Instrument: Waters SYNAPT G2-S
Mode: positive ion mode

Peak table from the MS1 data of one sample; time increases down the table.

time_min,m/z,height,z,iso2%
6.54,307.153,1.9e3,-,-
6.54,427.193,1.6e3,-,-
6.54,261.148,1.6e3,-,-
6.54,219.174,1.6e3,-,-
6.54,249.148,1.4e3,-,-
6.54,163.112,1.4e3,-,-
6.54,173.096,1.2e3,-,-
6.54,227.180,1.2e3,-,-
6.54,367.173,1.0e3,-,-
6.54,530.264,8.8e2,-,-
6.54,551.243,8.5e2,-,-
6.60,275.125,2.7e3,-,-
6.60,177.091,2.6e3,-,-
6.60,337.162,1.8e3,-,-
6.60,245.154,1.7e3,-,-
6.60,305.137,1.6e3,-,-
6.60,303.157,1.6e3,-,-
6.60,333.206,1.5e3,-,-
6.60,331.190,1.3e3,-,-
6.60,433.182,1.2e3,-,-
6.60,327.160,1.0e3,-,-
6.60,257.154,8.8e2,-,-
6.60,333.168,8.1e2,-,-
6.60,414.269,7.6e2,-,-
6.68,165.070,2.6e3,-,-
6.68,415.229,2.4e3,-,-
6.68,152.062,2.1e3,-,-
6.68,377.230,1.9e3,-,-
6.68,429.210,1.8e3,-,-
6.68,339.178,1.5e3,-,-
6.68,315.196,1.3e3,-,-
6.74,317.135,2.8e3,-,-
6.74,353.193,2.8e3,-,-
6.74,483.219,2.3e3,-,-
6.74,481.203,2.3e3,-,-
6.74,289.180,2.3e3,-,-
6.74,193.123,2.2e3,-,-
6.74,289.142,2.1e3,-,-
6.74,307.189,2.0e3,-,-
6.74,231.138,1.9e3,-,-
6.74,271.169,1.6e3,-,-
6.74,177.128,1.3e3,-,-
6.74,407.205,1.2e3,-,-
6.74,469.205,1.2e3,-,-
6.80,275.161,2.5e3,-,-
6.80,263.164,1.8e3,-,-
6.80,247.169,1.5e3,-,-
6.80,363.177,1.4e3,-,-
6.80,375.215,1.3e3,-,-
6.80,375.177,1.1e3,-,-
6.80,401.214,1.0e3,-,-
6.80,519.253,8.5e2,-,-
6.80,539.282,7.3e2,-,-
6.88,519.218,2.6e3,-,-
6.88,382.258,2.3e3,-,-
6.88,321.168,2.0e3,-,-
6.88,349.199,2.0e3,-,-
6.88,283.170,1.8e3,-,-
6.88,347.184,1.8e3,-,-
6.88,507.215,1.7e3,-,-
6.88,429.245,1.7e3,-,-
6.88,439.227,1.7e3,-,-
6.88,409.219,1.5e3,-,-
6.88,351.178,1.5e3,-,-
6.88,281.173,1.5e3,-,-
6.88,309.205,1.5e3,-,-
6.88,365.194,1.4e3,-,-
6.88,509.235,1.3e3,-,-
6.88,325.200,1.3e3,-,-
6.88,261.185,1.3e3,-,-
6.88,541.295,1.3e3,-,-
6.88,243.211,1.1e3,-,-
6.88,273.186,1.1e3,-,-
6.88,377.191,7.7e2,-,-
6.88,177.164,7.1e2,-,-
6.94,413.266,2.8e3,-,-
6.94,563.282,2.1e3,-,-
6.94,487.229,1.4e3,-,-
6.94,467.224,1.1e3,-,-
6.94,379.210,6.1e2,-,-
7.02,189.164,2.6e3,-,-
7.02,321.258,2.4e3,-,-
7.02,213.164,2.2e3,-,-
7.02,203.180,2.1e3,-,-
7.02,207.175,1.5e3,-,-
7.02,213.147,1.5e3,-,-
7.02,394.155,1.5e3,-,-
7.02,449.142,1.2e3,-,-
7.02,459.195,9.7e2,-,-
7.02,241.195,4.9e2,-,-
7.07,631.345,2.8e3,-,-
7.07,163.148,2.2e3,-,-
7.07,251.164,1.6e3,-,-
7.07,267.171,1.3e3,-,-
7.07,125.987,6.7e2,-,-
7.07,457.239,6.1e2,-,-
7.15,379.246,1.5e3,-,-
7.15,469.239,1.0e3,-,-
7.15,495.221,8.0e2,-,-
7.15,331.152,6.8e2,-,-
7.15,321.243,5.9e2,-,-
7.15,201.956,5.8e2,-,-
7.15,268.910,4.4e2,-,-
7.21,337.235,1.2e3,-,-
7.21,455.263,1.1e3,-,-
7.21,255.139,6.7e2,-,-
7.21,321.203,4.6e2,-,-
7.27,303.231,5.7e2,-,-
7.27,293.210,4.3e2,-,-
7.35,495.256,9.4e2,-,-
7.35,353.230,8.9e2,-,-
7.35,515.223,7.2e2,-,-
7.35,383.167,6.6e2,-,-
7.35,279.193,4.3e2,-,-
7.41,301.179,2.7e3,-,-
7.41,395.167,2.4e3,-,-
7.41,383.204,1.7e3,-,-
7.41,240.233,1.6e3,-,-
7.41,221.155,6.7e2,-,-
7.41,361.196,5.7e2,-,-
7.41,112.967,3.9e2,-,-
7.41,208.944,2.9e2,-,-
7.41,177.091,2.5e2,-,-
7.49,345.283,1.6e3,-,-
7.49,507.255,5.3e2,-,-
7.49,143.959,4.6e2,-,-
7.49,282.219,4.4e2,-,-
7.49,464.281,4.2e2,-,-
7.54,405.225,2.1e3,-,-
7.54,277.143,2.1e3,-,-
7.54,259.133,1.7e3,-,-
7.54,231.138,1.4e3,-,-
7.54,138.055,4.2e2,-,-
7.62,132.056,2.8e2,-,-
7.62,220.114,2.3e2,-,-
7.74,350.254,2.1e3,1,11
7.74,367.210,2.0e3,-,-
7.74,531.255,4.8e2,-,-
7.74,287.204,1.6e2,-,-
7.81,316.322,1.9e3,-,-
7.81,421.219,1.4e3,-,-
7.81,237.147,5.1e2,-,-
7.87,300.326,1.3e3,-,-
7.87,259.167,5.3e2,-,-
7.87,158.097,3.6e2,-,-
7.87,357.204,3.2e2,-,-
7.87,145.955,2.4e2,-,-
7.87,331.194,2.1e2,-,-
7.95,285.203,1.9e3,-,-
7.95,329.209,8.2e2,-,-
7.95,171.101,3.9e2,-,-
7.95,101.965,2.6e2,-,-
7.95,162.103,2.3e2,-,-
8.01,345.204,1.5e3,-,-
8.01,239.162,1.4e3,-,-
8.01,337.234,1.1e3,-,-
8.01,245.151,7.7e2,-,-
8.01,619.307,4.9e2,-,-
8.01,303.194,2.8e2,-,-
8.01,226.160,2.7e2,-,-
8.01,123.117,2.1e2,-,-
8.01,201.165,1.6e2,-,-
8.09,323.161,8.7e2,-,-
8.09,663.337,4.8e2,-,-
8.09,253.142,4.1e2,-,-
8.09,122.097,3.2e2,-,-
8.09,345.201,2.8e2,-,-
8.09,243.885,1.8e2,-,-
8.14,286.309,6.6e2,-,-
8.14,351.215,5.7e2,-,-
8.14,100.510,4.7e2,-,-
8.14,331.186,2.5e2,-,-
8.14,250.180,1.9e2,-,-
8.20,375.215,7.8e2,-,-
8.20,236.165,3.6e2,-,-
8.20,174.081,2.6e2,-,-
8.20,141.069,2.4e2,-,-
8.28,115.965,1.5e3,-,-
8.28,241.178,1.5e3,-,-
8.28,436.345,6.4e2,-,-
8.28,305.209,3.9e2,-,-
8.28,193.132,3.6e2,-,-
8.28,174.090,3.3e2,-,-
8.28,148.087,3.0e2,-,-
8.28,181.073,2.8e2,-,-
8.28,143.982,2.7e2,-,-
8.28,395.233,2.5e2,-,-
8.28,142.987,2.3e2,-,-
8.28,259.116,1.5e2,-,-
8.33,100.957,2.0e3,-,-
8.33,321.204,6.5e2,-,-
8.33,325.198,4.3e2,-,-
8.33,230.249,4.2e2,-,-
8.33,311.126,4.0e2,-,-
8.33,239.089,3.2e2,-,-
8.33,339.158,2.0e2,-,-
8.41,133.975,3.3e2,-,-
8.41,243.119,2.8e2,-,-
8.41,123.092,2.6e2,-,-
8.41,167.987,2.3e2,-,-
